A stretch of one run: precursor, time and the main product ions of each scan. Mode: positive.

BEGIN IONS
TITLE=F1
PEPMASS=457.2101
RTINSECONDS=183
70.0677 31
84.0834 19
86.0995 36
120.0831 100
129.1049 58
130.0911 22
136.0793 19
141.1047 38
147.1162 25
155.1218 44
157.1025 25
171.1163 28
181.1018 24
183.1175 41
183.1534 24
187.1486 22
199.1133 27
200.1439 63
205.1055 18
211.1134 20
216.1298 15
221.1341 25
226.1321 19
229.1598 52
250.1274 21
254.1306 17
271.1566 32
286.1570 25
306.1002 15
314.2000 67
342.1975 90
405.1823 20
413.2716 79
414.2705 15
441.2678 89
442.2715 21
END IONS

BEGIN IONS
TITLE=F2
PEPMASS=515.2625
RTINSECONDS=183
70.0681 4
86.0992 11
110.0741 8
129.1052 7
130.0539 3
136.0785 100
137.0824 11
165.0613 3
171.1157 3
182.0849 13
193.1027 6
197.1330 3
226.1236 5
239.1086 9
249.1658 30
250.1684 6
263.1450 8
277.1620 5
350.2131 4
445.1841 3
499.2669 3
513.2802 6
END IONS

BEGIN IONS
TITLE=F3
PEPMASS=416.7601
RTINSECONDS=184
70.0679 11
84.0834 8
86.0991 42
101.0735 5
115.0891 25
127.0891 11
129.0682 3
129.1049 17
130.0890 19
136.0785 38
137.0821 4
147.1159 29
155.0848 10
157.1370 62
158.1401 7
185.1326 4
198.1281 34
199.1313 4
202.0913 8
219.1177 4
226.1238 100
227.1270 12
246.1298 11
247.1141 22
249.1656 13
260.2031 19
264.1405 25
265.1426 4
274.1243 7
292.1363 10
324.6966 13
325.1987 6
344.1678 4
389.1910 37
390.1938 9
405.2225 5
END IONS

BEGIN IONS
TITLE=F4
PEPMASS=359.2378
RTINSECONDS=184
70.0677 6
84.0838 8
86.0991 55
87.0573 4
96.0831 4
98.0262 6
110.0267 9
110.0738 7
113.1105 9
120.0838 16
124.0405 6
129.1059 10
130.0892 3
132.1043 22
136.0784 4
138.0945 16
141.1053 59
155.1213 83
156.1250 8
166.0901 17
171.1155 9
183.1167 46
200.1440 100
201.1478 7
213.1295 3
228.1408 4
244.1710 4
245.1923 3
255.1733 4
279.1760 5
283.1690 5
325.1841 10
END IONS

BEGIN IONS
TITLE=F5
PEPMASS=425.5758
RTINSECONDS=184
70.0679 27
84.0466 18
84.0834 31
86.0992 29
115.0528 22
125.0737 22
127.0893 58
129.1054 85
130.0681 48
132.0835 47
141.1058 16
142.0886 16
144.1043 41
152.0739 15
155.0846 42
159.0951 100
161.1325 41
170.0654 27
175.0942 21
179.1219 19
181.1019 27
186.1278 22
187.0906 39
188.0959 19
208.1125 21
246.1294 44
253.1070 24
256.1496 65
258.1867 94
272.1823 27
284.1426 83
285.1449 18
336.2012 15
368.2392 25
369.2225 52
397.2274 18
END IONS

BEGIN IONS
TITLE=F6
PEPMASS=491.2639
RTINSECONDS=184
70.0679 11
72.0835 4
102.0574 5
120.0839 4
166.0901 9
181.1013 6
187.1121 6
199.1125 10
201.1280 19
209.0969 5
227.1079 11
229.1238 7
263.1451 100
264.1485 18
279.1404 4
END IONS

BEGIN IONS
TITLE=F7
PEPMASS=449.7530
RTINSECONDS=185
70.0672 14
84.0479 22
84.0833 62
86.0990 61
102.0585 37
110.0720 13
112.0888 15
120.0839 100
128.1105 13
129.1056 85
130.0899 39
136.0784 35
147.1171 44
159.0905 14
164.1122 19
170.0668 12
173.1314 19
185.0978 16
203.1087 22
212.1340 18
213.0916 15
226.1269 11
230.1443 28
231.1022 31
234.1371 12
240.1404 17
254.1023 29
254.1291 28
256.1500 15
260.2047 11
265.1615 30
268.1009 25
284.1427 12
295.1709 13
324.1539 15
383.1796 11
END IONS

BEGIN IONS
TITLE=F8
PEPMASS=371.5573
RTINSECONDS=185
70.0678 13
84.0468 5
84.0835 37
86.0992 10
104.0552 8
125.0736 33
127.0897 23
129.1051 100
130.0681 18
130.1090 6
132.0837 6
144.1050 29
155.0848 6
159.0953 52
160.0987 5
161.1326 30
170.0642 8
175.0939 6
180.1171 9
181.1017 12
187.0913 9
208.1134 14
209.0976 6
225.1392 5
226.1594 6
227.1591 6
255.1556 6
256.1506 55
257.1539 9
258.1875 43
259.1906 6
272.1815 19
284.1465 53
285.1493 8
368.2375 11
369.2228 23
END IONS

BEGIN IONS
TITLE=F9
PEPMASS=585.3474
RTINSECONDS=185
70.0679 24
115.0893 25
129.1053 52
150.0947 22
169.1377 99
175.1233 39
180.1061 19
185.1694 50
197.1332 39
198.1253 47
212.1335 61
216.1284 85
226.1240 100
230.1444 32
233.1340 26
234.1387 26
243.1504 24
263.1817 64
265.1967 22
286.1578 19
291.1774 46
293.1930 36
311.2040 83
321.1884 38
329.2155 21
337.1949 19
339.1995 27
354.2219 36
383.2132 94
384.2165 19
400.2402 79
407.2495 18
425.2614 31
487.3031 25
524.3312 22
563.3062 26
END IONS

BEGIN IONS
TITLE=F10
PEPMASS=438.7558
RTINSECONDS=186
70.0679 16
84.0471 18
84.0832 16
86.0989 23
101.0734 10
102.0577 12
115.0894 17
119.0511 11
120.0833 13
129.1052 100
130.0528 21
136.0790 89
147.0474 12
148.0637 38
169.1376 12
197.1327 19
198.0959 11
198.1275 23
206.1225 10
210.1641 14
226.1246 66
227.1241 10
244.1356 17
254.1571 13
256.1714 32
261.1487 13
264.1302 14
275.1456 11
292.1732 46
293.1783 10
294.1897 12
343.2106 11
357.1895 21
373.2334 14
391.2453 52
392.2482 11
END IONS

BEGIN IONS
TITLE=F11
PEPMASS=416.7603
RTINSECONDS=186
70.0678 33
84.0844 39
86.0990 71
110.0748 29
115.0892 34
120.0835 100
127.0898 98
129.1053 81
130.0883 30
136.0787 71
143.1214 20
147.1162 41
155.0853 91
157.1372 83
158.1420 13
172.1184 19
173.1317 30
186.1314 17
198.1269 46
199.1142 29
201.1246 15
203.0907 16
217.1395 26
226.1245 98
227.1052 15
246.1275 18
247.1125 37
249.1659 15
258.1877 32
260.2010 27
264.1351 36
301.1326 15
329.1254 23
343.1741 19
355.2401 34
389.1899 41
END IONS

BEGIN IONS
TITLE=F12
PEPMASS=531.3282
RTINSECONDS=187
70.0678 27
72.0835 13
86.0991 25
115.0894 28
129.1052 28
169.1375 100
170.1407 11
175.1230 29
185.1692 82
186.1722 11
197.1333 34
198.1289 40
213.1647 19
226.1239 88
227.1262 11
233.1336 24
239.1558 20
240.1403 22
243.1511 19
261.1293 14
286.1578 17
311.1833 10
328.2060 9
337.1956 9
354.2225 32
356.2017 22
366.1862 11
383.2130 75
384.2163 15
400.2396 72
401.2423 14
407.2499 16
425.2607 45
426.2641 11
496.3362 12
524.3316 27
END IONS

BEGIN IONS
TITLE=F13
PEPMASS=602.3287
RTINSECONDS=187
86.0990 8
141.0690 22
158.0961 100
159.0988 18
175.1231 12
183.1537 40
184.1565 11
186.0918 97
187.0943 21
199.0762 13
199.1124 9
200.1441 37
211.1490 21
216.1031 39
226.0876 22
226.1239 22
227.0721 13
228.1394 20
244.0985 100
245.1011 12
268.1361 13
272.1418 9
285.1626 43
286.1654 17
312.1994 18
313.2016 9
322.1469 8
324.0912 10
341.1173 18
358.1445 74
359.1446 13
456.7817 15
457.2822 10
471.2319 19
584.3359 9
600.3607 25
END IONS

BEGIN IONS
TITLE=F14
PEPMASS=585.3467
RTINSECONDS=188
70.0680 18
115.0896 14
129.1051 34
147.0796 28
150.0947 20
159.0957 25
169.1375 59
175.1230 19
185.1686 25
197.1321 25
198.1232 27
212.1334 35
216.1279 50
226.1241 62
230.1437 25
233.1328 18
234.1395 17
243.1519 13
244.1348 100
263.1816 60
265.1964 14
291.1775 34
293.1916 24
311.2037 38
321.1894 20
337.1942 13
354.2227 23
383.2125 52
400.2398 39
411.1969 16
425.2610 19
482.2358 19
487.3047 15
553.3124 13
563.3065 13
581.3058 18
END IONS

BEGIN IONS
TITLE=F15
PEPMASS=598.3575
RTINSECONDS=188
70.0681 5
72.0838 4
113.0737 5
141.0690 19
158.0961 90
159.0981 8
171.1168 5
175.1229 11
181.1011 6
183.1536 36
184.1562 5
186.0917 100
187.0947 9
199.1126 8
211.1491 21
215.1441 4
226.1239 23
244.0984 5
257.1666 4
267.1513 6
268.1362 13
272.1419 9
285.1625 49
286.1654 8
289.1686 4
294.1879 6
300.6847 4
312.1992 18
358.1452 4
385.2298 4
426.2449 4
447.2741 4
456.2802 19
456.7818 11
503.3055 4
583.3339 11
END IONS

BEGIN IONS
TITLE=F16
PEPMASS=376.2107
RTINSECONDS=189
70.0678 16
84.0468 42
84.0834 19
86.0992 39
101.0736 8
102.0577 11
110.0741 100
120.0834 28
129.0689 7
129.1052 72
130.1081 6
131.1203 7
166.0650 15
176.1226 28
181.0646 13
197.1333 41
198.0921 8
207.1543 7
209.0968 12
215.1444 8
221.1436 7
223.1606 8
224.1808 6
225.1286 7
226.0882 8
226.1241 22
234.1301 10
235.1248 12
244.1356 10
251.1565 12
263.1450 55
264.1480 11
337.1595 9
339.2113 6
354.1857 7
364.1857 7
END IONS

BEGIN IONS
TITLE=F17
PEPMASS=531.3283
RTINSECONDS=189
70.0679 28
72.0837 11
86.0991 24
115.0891 31
129.1049 31
169.1375 100
170.1405 10
175.1230 28
183.1533 9
185.1692 76
186.1729 11
197.1326 31
198.1282 45
213.1645 18
226.1241 85
227.1261 14
233.1336 27
239.1557 19
240.1402 21
243.1504 18
261.1298 15
269.1307 9
286.1581 17
311.1823 10
337.1963 9
354.2226 31
356.2018 21
366.1863 12
383.2131 68
384.2157 15
400.2399 64
401.2419 14
407.2507 13
425.2606 45
496.3372 11
524.3297 24
END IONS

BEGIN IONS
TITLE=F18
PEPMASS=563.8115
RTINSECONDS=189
70.0675 15
84.0471 25
86.0991 23
101.0735 23
110.0741 31
129.0686 40
129.1050 45
130.0895 15
146.0953 22
147.1160 27
159.0950 51
180.1062 14
183.1542 35
197.1330 31
211.1251 14
211.1483 28
212.1080 20
215.1435 74
216.1298 15
218.1548 55
239.1193 23
240.1034 58
244.0983 18
263.1448 100
263.1815 14
264.1481 18
282.1875 26
311.1430 18
382.1938 13
400.2072 17
428.2964 86
429.2998 19
498.2422 14
556.3119 29
556.8126 21
563.8105 17
END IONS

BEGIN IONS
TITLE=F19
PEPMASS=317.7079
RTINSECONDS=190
84.0834 17
86.0992 30
91.0576 4
103.0572 4
120.0838 100
121.0875 12
129.1052 19
130.0687 29
130.0893 29
131.0706 3
138.0947 5
141.1044 6
144.0850 3
144.1033 4
147.1164 28
161.1318 5
172.0804 14
175.0909 31
176.0926 3
183.1176 9
189.1066 11
200.0758 8
217.1021 22
218.1057 4
233.1703 4
234.1298 44
235.1330 5
245.0973 8
258.1873 7
260.2025 12
262.1237 6
END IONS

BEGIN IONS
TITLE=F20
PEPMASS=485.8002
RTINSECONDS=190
72.0839 25
86.0991 74
87.0583 8
112.0901 8
116.0732 8
156.1171 8
158.0963 16
175.1232 84
176.1262 8
183.1170 21
185.1698 93
186.1723 14
199.0757 12
199.1845 9
200.1437 29
211.1131 11
213.1650 23
216.1032 31
226.0874 25
227.0717 14
228.1401 37
244.0992 100
245.1003 12
271.1838 27
288.2105 30
323.1064 8
324.0925 8
339.1757 10
341.1189 16
357.1850 16
358.1442 46
359.1449 9
401.2967 21
409.1824 9
426.2070 9
471.2314 18
END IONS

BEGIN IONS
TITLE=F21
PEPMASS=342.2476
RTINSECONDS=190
70.0682 16
86.0989 11
98.0625 3
183.1537 9
211.1508 4
229.1605 100
230.1634 10
END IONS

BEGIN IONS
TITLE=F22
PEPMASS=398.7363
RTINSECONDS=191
84.0834 32
86.0993 32
120.0836 100
121.0871 10
129.1052 43
130.0892 50
147.1164 41
164.1111 46
165.0694 14
183.1172 9
194.1233 25
195.0812 17
196.1383 20
211.1135 12
212.1330 41
217.1023 9
228.1398 17
230.1441 64
231.1488 10
233.1709 9
234.1297 34
260.1082 9
260.2025 22
261.1267 9
262.1260 12
278.1569 69
279.1605 15
285.1523 9
306.1523 87
307.1567 15
308.1678 23
326.1790 36
336.1637 29
354.1761 25
356.7132 15
357.2130 9
END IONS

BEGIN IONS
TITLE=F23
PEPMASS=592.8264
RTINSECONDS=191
72.0838 6
84.0477 5
86.0996 11
101.0740 7
120.0690 9
136.0789 100
137.0825 7
148.0643 5
157.1009 23
171.1161 8
183.1178 9
185.0968 17
193.1020 5
199.1131 5
200.1443 9
201.1288 4
219.1399 11
221.0972 6
226.1242 4
227.1084 11
228.1400 8
249.1656 15
261.1513 21
277.1599 7
282.1523 5
324.1638 14
329.1890 10
334.1846 31
335.1891 6
340.1967 6
409.2549 5
411.1982 11
419.2749 5
437.2504 11
524.2853 10
551.2966 5
END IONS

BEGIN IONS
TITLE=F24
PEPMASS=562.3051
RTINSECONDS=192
70.0681 5
86.0994 3
104.0556 11
130.0893 7
141.0695 3
157.1017 3
175.1122 12
185.0969 22
198.0922 3
199.1858 3
203.1080 13
229.1606 100
230.1633 14
316.1426 5
360.2050 7
END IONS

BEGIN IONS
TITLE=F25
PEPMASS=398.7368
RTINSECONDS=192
84.0841 27
86.0989 37
110.0733 20
120.0837 100
121.0876 8
128.1115 9
129.1048 47
130.0895 43
136.0788 11
147.1159 36
164.1101 44
165.0707 10
172.0795 7
183.1186 8
194.1232 29
195.0810 13
195.1228 9
212.1333 28
213.0958 8
228.1403 9
230.1443 33
233.1702 12
234.1301 29
235.1293 9
260.2046 14
261.1293 9
262.1280 9
278.1580 53
279.1591 10
306.1520 66
307.1570 12
308.1684 14
326.1813 20
336.1625 21
354.1717 10
356.7178 17
END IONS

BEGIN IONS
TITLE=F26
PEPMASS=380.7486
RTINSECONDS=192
70.0680 19
72.0834 14
86.0992 44
112.0902 3
120.0839 6
129.1051 5
130.0897 25
136.0788 100
137.0828 9
142.0999 13
147.1172 7
161.1332 5
167.0853 6
172.1121 54
173.1150 3
185.0992 4
185.1697 40
186.1736 4
189.1389 11
213.1651 3
229.1600 3
233.1342 83
234.1371 12
235.1494 40
236.1525 7
246.1893 4
258.1874 10
261.1304 33
262.1332 7
263.1446 9
271.1836 33
272.1880 4
288.2105 28
360.1995 5
END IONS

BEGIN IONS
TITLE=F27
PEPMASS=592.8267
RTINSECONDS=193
70.0686 11
86.0991 21
101.0743 9
120.0835 14
129.1053 31
136.0790 100
137.0825 9
157.1012 25
171.1176 13
173.1337 9
183.1178 9
183.1535 9
185.0958 23
187.1129 20
199.1131 9
200.1456 13
201.1296 9
211.1482 11
219.1377 9
226.1246 16
227.1078 20
228.1426 11
233.1356 26
249.1641 9
261.1454 22
266.1326 11
282.1524 10
324.1631 13
329.1909 13
334.1854 25
340.1977 9
411.1992 15
424.1967 15
436.2418 11
437.2491 15
524.2827 10
END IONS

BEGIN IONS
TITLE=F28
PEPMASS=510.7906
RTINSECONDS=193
70.0681 4
72.0836 6
84.0472 5
86.0993 6
101.0739 4
102.0577 9
110.0742 27
115.0897 9
132.1051 8
155.0968 19
183.1179 4
186.0919 5
198.1287 5
201.1286 6
226.1243 19
231.1765 7
248.1209 3
249.1049 11
258.1154 4
266.1316 41
267.1385 6
271.1838 3
288.1167 6
299.1788 8
305.1433 13
323.1547 38
324.1575 6
331.1836 4
338.1434 6
355.1707 14
373.2078 4
408.2460 36
409.2488 8
436.2419 100
437.2445 25
438.2473 3
END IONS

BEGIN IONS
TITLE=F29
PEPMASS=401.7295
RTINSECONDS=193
70.0686 6
84.0470 25
86.0993 46
102.0580 32
112.0901 26
115.0895 6
120.0846 5
129.1056 5
130.0535 8
140.0852 11
146.1212 62
147.1235 6
157.1121 16
181.1013 5
197.1334 33
199.1120 22
215.1445 10
226.1238 9
227.1084 21
241.1352 100
242.1377 14
257.1552 12
258.1618 45
259.1653 7
269.1311 45
270.1331 7
285.1729 6
286.1584 87
287.1624 14
354.2238 13
371.2498 77
372.2527 16
381.2345 6
382.2206 13
398.2598 5
399.2458 49
END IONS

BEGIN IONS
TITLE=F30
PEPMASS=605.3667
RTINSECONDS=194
70.0680 7
72.0833 5
86.0997 7
110.0737 6
141.0696 18
158.0964 90
159.0987 8
171.1172 9
181.1019 6
183.1536 44
184.1577 5
186.0919 100
187.0947 9
197.1328 7
199.1123 11
211.1495 23
215.1443 6
226.1243 26
227.1243 5
244.1352 11
257.1655 5
266.1315 5
267.1513 7
268.1358 15
269.1337 7
285.1629 55
286.1610 18
294.1885 6
300.1634 7
312.1998 21
399.2460 6
436.2418 11
463.2881 18
463.7909 10
597.3504 14
598.3532 5
END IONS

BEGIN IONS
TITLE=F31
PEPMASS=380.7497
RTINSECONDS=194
70.0684 15
84.0468 5
84.0839 6
102.0577 7
104.0558 8
120.0841 18
122.0635 10
129.1057 12
136.0799 6
140.0739 9
144.1056 43
145.1077 3
161.1328 50
162.1354 4
167.0859 73
168.0882 7
185.0972 34
188.0791 5
217.1387 25
218.1421 4
226.1608 4
233.1014 15
233.1326 3
245.1358 8
258.1878 100
259.1911 14
END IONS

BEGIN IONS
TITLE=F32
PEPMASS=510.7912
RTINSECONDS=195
70.0680 5
72.0838 6
84.0473 6
86.0995 6
101.0739 4
102.0580 9
110.0744 29
115.0899 10
132.1053 7
155.0968 21
183.1175 4
186.0924 6
198.1289 5
201.1290 7
226.1248 20
231.1761 7
248.1208 4
249.1050 12
258.1151 4
266.1321 43
267.1383 6
271.1835 4
288.1175 6
299.1794 8
305.1439 14
323.1550 39
324.1578 7
331.1833 4
338.1446 7
355.1707 14
373.2080 4
408.2466 35
409.2485 9
436.2423 100
437.2450 25
438.2480 4
END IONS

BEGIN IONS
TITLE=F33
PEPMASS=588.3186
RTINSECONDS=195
70.0682 8
120.0839 7
166.0907 29
167.0940 3
169.1381 85
170.1412 9
181.1019 16
197.1338 69
198.1368 9
199.1131 4
209.0976 23
227.1088 3
229.1243 3
263.1462 100
264.1494 18
298.1845 4
326.1802 63
327.1827 11
374.1816 11
392.1926 10
423.2348 3
588.3187 24
END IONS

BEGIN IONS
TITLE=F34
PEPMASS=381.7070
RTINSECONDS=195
70.0682 13
84.0474 7
84.0837 5
102.0582 7
104.0561 13
120.0838 15
122.0635 11
129.1049 11
139.0905 3
140.0748 8
144.1055 41
145.1090 4
161.1326 53
162.1362 4
167.0860 73
168.0891 6
185.0971 37
186.0996 4
217.1397 21
218.1429 4
226.1599 6
233.1006 14
245.1348 6
258.1886 100
259.1913 15
END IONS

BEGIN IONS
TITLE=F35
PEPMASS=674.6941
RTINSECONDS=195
84.0475 42
86.0990 49
101.0742 31
102.0581 46
110.0743 77
129.1059 54
132.0798 26
132.1049 73
153.1065 30
197.1338 43
201.1116 70
226.0874 23
226.1251 31
229.1068 81
243.1190 44
243.1408 100
244.1404 23
263.1463 51
342.1942 28
355.1709 27
371.2029 24
399.2154 29
409.2299 28
419.2146 25
437.2273 61
502.2651 29
502.7667 22
508.2653 44
511.2715 36
544.2668 27
559.7985 32
560.3000 24
587.3196 27
625.3206 41
625.8228 26
636.3276 44
END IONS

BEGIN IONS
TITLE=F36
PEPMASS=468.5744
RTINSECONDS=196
70.0682 13
84.0467 12
86.0996 34
88.0419 15
102.0581 20
110.0744 67
120.0844 39
129.1053 24
136.0421 11
136.0796 11
139.0515 10
157.0640 11
159.0955 9
166.0654 9
177.0593 17
179.1228 11
181.0653 25
191.1252 10
192.1065 18
197.1332 15
199.0782 20
206.1223 9
209.1336 13
217.0877 71
217.1379 14
227.1092 10
235.1220 12
245.0831 12
251.1549 9
263.1466 100
264.1490 16
335.1313 8
400.2022 8
433.1812 10
445.1840 10
462.2119 9
END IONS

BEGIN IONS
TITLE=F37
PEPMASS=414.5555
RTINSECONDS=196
70.0681 16
84.0474 29
84.0837 16
86.0994 33
88.0420 17
101.0738 10
102.0580 20
110.0743 98
120.0837 13
129.1056 68
131.1210 13
136.0429 25
139.0537 22
154.0535 12
157.0646 16
166.0654 16
172.0652 12
176.1232 25
181.0655 39
197.1340 18
199.0768 16
215.1445 14
217.0877 47
225.1294 12
226.0884 10
226.1251 23
235.1239 21
244.1357 18
251.1568 16
263.1462 100
264.1491 18
339.2124 11
354.1871 14
364.1851 12
382.1956 14
400.2086 12
END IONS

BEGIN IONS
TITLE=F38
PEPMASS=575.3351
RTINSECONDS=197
120.0842 9
130.0535 4
147.0802 26
191.1230 12
219.1189 17
227.1089 7
244.1358 100
245.1387 14
357.2234 5
END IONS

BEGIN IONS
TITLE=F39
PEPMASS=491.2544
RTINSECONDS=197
70.0684 13
84.0475 21
86.0991 17
101.0741 12
102.0580 30
110.0743 50
129.1054 36
136.0794 13
140.0742 35
168.0704 12
176.1231 10
181.0658 25
185.0970 19
197.1336 10
199.0768 23
203.1082 62
217.0879 55
226.1263 14
227.0726 22
231.1035 14
233.1350 18
235.1250 15
244.1354 13
245.0837 53
251.1572 11
261.1304 11
263.1457 100
264.1490 18
281.1572 11
346.1351 11
354.1872 12
374.1313 13
378.2117 13
382.1979 13
400.2088 16
466.2910 10
END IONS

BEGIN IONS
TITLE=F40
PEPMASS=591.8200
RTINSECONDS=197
70.0682 22
72.0840 21
86.0999 21
102.0578 33
115.0895 40
132.1055 30
169.1384 56
197.1340 35
198.1311 22
201.1289 27
226.1248 84
231.1767 44
254.1205 25
258.1159 19
263.1465 44
326.1790 20
327.1790 20
338.1437 33
355.1712 85
374.1566 24
392.1689 24
401.1689 25
431.1794 34
436.2428 29
449.1904 34
486.2578 22
514.2551 67
515.2600 21
516.2690 38
534.2824 25
544.2664 100
545.2680 35
562.2779 97
563.2805 32
580.2885 57
581.2905 19
END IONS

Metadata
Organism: Mus musculus
Mass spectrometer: impact
Study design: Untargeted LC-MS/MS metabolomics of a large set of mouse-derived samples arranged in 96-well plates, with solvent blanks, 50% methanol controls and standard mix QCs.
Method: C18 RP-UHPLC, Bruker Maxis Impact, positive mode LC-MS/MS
